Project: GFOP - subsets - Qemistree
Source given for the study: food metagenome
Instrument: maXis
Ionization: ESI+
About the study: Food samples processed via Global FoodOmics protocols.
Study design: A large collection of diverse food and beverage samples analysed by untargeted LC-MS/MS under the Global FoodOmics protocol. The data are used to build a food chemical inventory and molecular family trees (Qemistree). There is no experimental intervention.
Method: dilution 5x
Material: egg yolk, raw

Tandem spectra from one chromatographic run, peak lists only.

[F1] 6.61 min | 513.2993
86.0986 [6]
104.1079 [36]
146.9837 [14]
184.0694 [7]
311.2580 [19]
312.2689 [3]
457.1216 [4]
457.2337 [100]
458.2372 [18]
476.2467 [4]
476.3093 [3]
483.7524 [3]
484.2621 [4]
513.2949 [6]

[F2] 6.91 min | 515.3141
86.0978 [11]
104.1079 [13]
146.9821 [86]
184.0736 [18]
212.0524 [6]
240.1001 [12]
257.2461 [5]
313.2743 [100]
314.2779 [15]
359.1776 [4]
459.2491 [53]
460.2520 [9]
478.2560 [3]
515.3147 [6]

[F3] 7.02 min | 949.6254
104.1077 [6]
184.0733 [12]
478.3308 [4]
496.3401 [100]
497.3426 [28]
498.3472 [5]

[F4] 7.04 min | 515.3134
86.0978 [5]
104.1081 [38]
146.9825 [16]
184.0741 [8]
313.2744 [25]
314.2773 [4]
459.2493 [100]
460.2516 [15]
478.3309 [9]
485.7782 [3]
515.3133 [5]

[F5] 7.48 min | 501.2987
97.1025 [3]
120.9663 [39]
136.9326 [4]
164.0086 [20]
195.0039 [9]
285.2791 [5]
308.9444 [6]
341.3046 [100]
342.3091 [21]
363.2898 [3]
364.9675 [3]
459.2199 [5]
461.2640 [33]
462.2675 [3]
477.2304 [17]
478.2353 [5]
495.2381 [4]

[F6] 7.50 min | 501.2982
120.9678 [28]
164.0092 [13]
285.2768 [9]
341.3040 [100]
342.3058 [13]
461.2625 [32]
462.2641 [7]

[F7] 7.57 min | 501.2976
120.9660 [6]
136.9319 [4]
154.9419 [5]
176.9930 [4]
195.0032 [12]
228.9776 [4]
290.9345 [6]
308.9444 [12]
341.3047 [45]
342.3103 [7]
364.9721 [7]
381.2999 [5]
443.2520 [10]
459.2164 [5]
461.2642 [100]
462.2653 [13]
477.2295 [27]
478.2331 [9]
495.2429 [11]

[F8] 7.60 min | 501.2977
120.9663 [7]
136.9316 [5]
154.9444 [3]
192.9584 [3]
195.0032 [9]
210.9678 [5]
228.9801 [4]
290.9343 [6]
308.9447 [13]
341.3062 [47]
342.3095 [10]
364.9703 [6]
381.2968 [4]
443.2537 [14]
459.2204 [7]
461.2641 [100]
462.2680 [16]
477.2301 [28]
478.2328 [9]
495.2404 [9]
496.2404 [3]

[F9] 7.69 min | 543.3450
86.0969 [5]
104.1078 [41]
146.9822 [17]
341.3050 [18]
342.3119 [3]
487.2799 [100]
488.2826 [17]
506.3624 [9]
543.3425 [5]

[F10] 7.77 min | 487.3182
120.9664 [10]
136.9303 [11]
145.9983 [4]
154.9407 [5]
172.9547 [9]
176.9926 [37]
195.0066 [3]
210.9697 [6]
228.9766 [4]
294.3174 [9]
308.9411 [3]
312.3261 [5]
365.2934 [3]
367.3188 [12]
427.2562 [8]
429.2792 [9]
443.2236 [3]
445.2694 [96]
446.2316 [3]
446.2739 [22]
447.2116 [4]
447.2850 [100]
448.2844 [20]
461.2367 [5]
463.2505 [32]
464.2539 [5]
479.2394 [8]
481.2604 [17]

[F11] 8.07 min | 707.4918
125.0005 [6]
184.0738 [100]
707.4921 [86]

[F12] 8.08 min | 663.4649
133.0852 [2]
184.0732 [6]
622.0251 [6]
663.4639 [100]

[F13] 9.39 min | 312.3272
88.0770 [11]
312.3274 [100]

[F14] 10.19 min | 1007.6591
167.0328 [5]
247.2409 [3]
252.2675 [10]
264.2689 [58]
265.2700 [8]
272.2585 [5]
274.0924 [37]
275.0954 [5]
282.2789 [11]
292.1029 [17]
506.4909 [14]
507.4997 [7]
518.4944 [54]
519.4976 [18]
520.5070 [8]
536.4130 [3]
536.5051 [100]
537.5085 [40]
538.5123 [7]
698.5591 [14]
699.5598 [8]
989.6505 [6]
990.6575 [4]

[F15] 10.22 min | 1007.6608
167.0347 [4]
252.2686 [12]
256.0830 [5]
264.2685 [63]
265.2720 [12]
272.2599 [7]
274.0933 [37]
275.0917 [4]
282.2800 [14]
292.1002 [13]
506.4921 [18]
507.4944 [7]
518.4935 [54]
519.4962 [21]
520.5026 [10]
536.4194 [4]
536.5050 [100]
537.5071 [38]
538.5137 [9]
698.5563 [14]
699.5511 [8]
989.6527 [8]
990.6573 [5]

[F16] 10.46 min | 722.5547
184.0726 [1]
722.5544 [100]

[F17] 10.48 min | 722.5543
184.0746 [2]
539.5268 [2]
601.5216 [1]
722.5547 [100]

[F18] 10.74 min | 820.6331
184.0732 [8]
252.2673 [16]
253.2709 [4]
264.2689 [100]
265.2714 [19]
266.2797 [3]
282.2794 [18]
283.2847 [3]
610.5571 [4]
622.5536 [33]
623.5617 [17]
624.5673 [11]
640.5664 [22]
641.5710 [10]
802.6198 [16]
803.6226 [7]

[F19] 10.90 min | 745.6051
247.2411 [3]
252.2692 [21]
253.2737 [3]
264.2688 [100]
265.2730 [16]
282.2799 [13]
300.2917 [5]
534.5256 [11]
535.5304 [4]
546.5233 [42]
547.5289 [13]
548.5343 [7]
564.5356 [22]
565.5396 [9]
600.5058 [3]
601.5093 [10]
726.5852 [11]
727.5934 [5]

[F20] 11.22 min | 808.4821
167.9809 [6]
184.0729 [31]
185.0752 [3]
185.9919 [4]
264.2647 [2]
373.2103 [6]
415.2247 [4]
480.2526 [4]
487.2233 [9]
530.2744 [2]
552.2467 [4]
553.2308 [2]
623.5033 [2]
637.4771 [11]
638.4816 [8]
639.4832 [2]
671.5040 [2]
765.4484 [3]
805.5564 [3]
808.4852 [100]

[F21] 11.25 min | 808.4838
167.9790 [9]
184.0735 [32]
185.0771 [3]
185.9924 [4]
264.2692 [5]
301.2120 [3]
373.2132 [7]
374.2156 [2]
415.2289 [2]
480.2440 [4]
481.2433 [2]
487.2231 [7]
488.2272 [2]
552.2435 [4]
553.2582 [2]
623.5046 [2]
626.5896 [2]
627.5959 [2]
637.4809 [2]
638.4990 [2]
671.5014 [2]
765.4404 [1]
766.4261 [1]
769.4699 [1]
789.6505 [1]
805.5522 [2]
808.4860 [100]

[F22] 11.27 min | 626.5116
306.2768 [2]
346.2690 [13]
347.2735 [3]
540.9980 [2]
623.0341 [17]
623.3731 [2]
623.5028 [3]
624.0310 [7]
626.5128 [100]

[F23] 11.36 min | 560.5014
559.4114 [2]
559.5192 [14]
560.5007 [100]

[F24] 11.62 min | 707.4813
303.2282 [4]
337.2717 [5]
639.4964 [100]
640.4213 [5]
640.4987 [40]
641.4991 [13]

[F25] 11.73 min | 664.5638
252.2667 [1]
264.2685 [5]
265.2746 [1]
651.7745 [1]
664.5652 [100]

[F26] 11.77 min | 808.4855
148.0889 [2]
149.0812 [1]
150.1004 [1]
164.0053 [1]
167.9811 [5]
184.0731 [16]
185.0740 [2]
185.9916 [3]
264.2687 [7]
301.2087 [2]
373.2107 [5]
374.2141 [2]
415.2205 [3]
480.2457 [4]
487.2265 [4]
488.2263 [2]
509.2063 [1]
530.2743 [1]
552.2468 [5]
629.6215 [1]
639.4934 [2]
671.4972 [2]
672.5098 [2]
765.3869 [1]
765.4467 [2]
769.4734 [1]
805.5659 [2]
808.4861 [100]

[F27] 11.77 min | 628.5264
346.2708 [10]
347.2776 [4]
628.5271 [100]

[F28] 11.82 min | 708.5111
439.2038 [13]
440.2024 [4]
495.2651 [63]
496.2716 [23]
551.3278 [82]
552.3342 [36]
553.3343 [6]
607.3902 [100]
608.3962 [36]
609.3968 [11]
663.4548 [99]
664.4587 [52]
665.4642 [9]
708.5164 [3]

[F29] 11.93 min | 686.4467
615.4948 [27]
616.4697 [8]
671.1186 [5]
683.4348 [6]
686.4498 [100]

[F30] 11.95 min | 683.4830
90.9795 [3]
615.4954 [100]
616.4985 [38]
617.5015 [10]

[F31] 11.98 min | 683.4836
90.9776 [4]
615.4946 [100]
616.4998 [45]
617.5064 [9]

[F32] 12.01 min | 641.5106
641.5126 [100]

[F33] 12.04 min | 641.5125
266.2876 [7]
284.2894 [5]
626.5991 [7]
641.5083 [100]

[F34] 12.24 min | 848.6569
848.6572 [100]

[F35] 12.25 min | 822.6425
184.0738 [1]
264.2704 [2]
265.2730 [1]
628.5964 [1]
643.4694 [1]
822.6422 [100]

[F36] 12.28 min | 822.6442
822.3972 [1]
822.5202 [2]
822.6434 [100]

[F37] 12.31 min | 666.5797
663.4558 [2]
666.5803 [100]

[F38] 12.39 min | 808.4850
120.9640 [1]
124.9397 [2]
164.0110 [3]
167.9796 [7]
184.0750 [9]
185.0774 [1]
185.9926 [5]
301.2115 [4]
302.2146 [2]
373.2113 [7]
374.2171 [2]
415.2223 [4]
441.2418 [1]
480.2470 [3]
487.2232 [6]
488.2210 [2]
530.2735 [2]
552.2430 [5]
553.2552 [1]
649.5167 [1]
671.5002 [5]
672.5052 [3]
765.4571 [2]
766.4499 [2]
769.4732 [3]
808.4860 [100]

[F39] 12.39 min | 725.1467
184.0797 [10]
655.5258 [14]
685.4328 [11]
686.4482 [6]
709.8091 [8]
710.1499 [7]
725.1473 [100]

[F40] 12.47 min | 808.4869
164.0118 [3]
167.9798 [5]
184.0735 [8]
185.9887 [3]
264.2690 [18]
265.2722 [3]
282.2789 [4]
373.2123 [5]
487.2245 [6]
552.2476 [6]
630.6260 [4]
671.5044 [5]
769.4778 [3]
806.6492 [100]
808.4847 [91]

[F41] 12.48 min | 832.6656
832.4540 [2]
832.6618 [100]

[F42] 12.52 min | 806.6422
146.9819 [2]
167.9789 [5]
176.9932 [2]
184.0726 [14]
185.0775 [2]
185.9861 [2]
264.2698 [3]
301.2099 [3]
373.2122 [8]
415.2194 [4]
480.2432 [4]
487.2169 [4]
552.2463 [6]
553.2533 [2]
598.4913 [2]
620.4731 [4]
671.4908 [3]
744.4439 [2]
745.4710 [2]
765.4470 [3]
803.5346 [7]
804.5513 [5]
806.6477 [100]

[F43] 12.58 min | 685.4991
617.4459 [7]
617.5110 [100]
618.5142 [44]
619.5194 [12]

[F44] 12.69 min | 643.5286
264.2686 [4]
643.5297 [100]

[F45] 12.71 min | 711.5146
90.9777 [5]
574.4930 [3]
643.5261 [100]
644.5314 [32]
645.5363 [14]

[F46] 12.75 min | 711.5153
339.2877 [5]
643.5253 [100]
644.5271 [43]
645.5318 [11]

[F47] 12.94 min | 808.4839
120.9680 [2]
164.0075 [2]
167.9795 [7]
184.0736 [6]
185.9924 [2]
301.2141 [2]
373.2115 [4]
415.2154 [1]
480.2452 [3]
487.2271 [3]
488.2331 [2]
530.2584 [2]
552.2514 [6]
553.2515 [2]
643.5322 [2]
649.5126 [2]
671.5092 [4]
672.4988 [2]
769.4800 [3]
770.4831 [3]
808.4853 [100]

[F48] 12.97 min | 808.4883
146.9813 [1]
164.0069 [4]
167.9809 [8]
184.0747 [6]
185.9909 [4]
301.2087 [3]
373.2075 [5]
374.2076 [1]
415.2247 [1]
480.2472 [5]
487.2216 [8]
488.2261 [2]
552.2452 [7]
671.5001 [8]
672.5056 [3]
765.4460 [2]
766.4472 [2]
769.4693 [4]
808.4874 [100]

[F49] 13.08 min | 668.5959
101.0728 [1]
668.5953 [100]

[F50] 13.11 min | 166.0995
83.0433 [5]
83.0615 [11]
107.0616 [11]
123.0917 [14]
124.0877 [100]
125.0861 [16]
148.0817 [8]

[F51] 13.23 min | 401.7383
115.9624 [14]
116.9709 [5]
117.9604 [5]
133.9726 [5]
136.9316 [6]
154.9418 [7]
172.9540 [3]
192.9590 [5]
210.9706 [4]
227.0620 [3]
367.1943 [100]
368.1975 [24]
369.1966 [4]
373.9669 [4]
385.2056 [6]
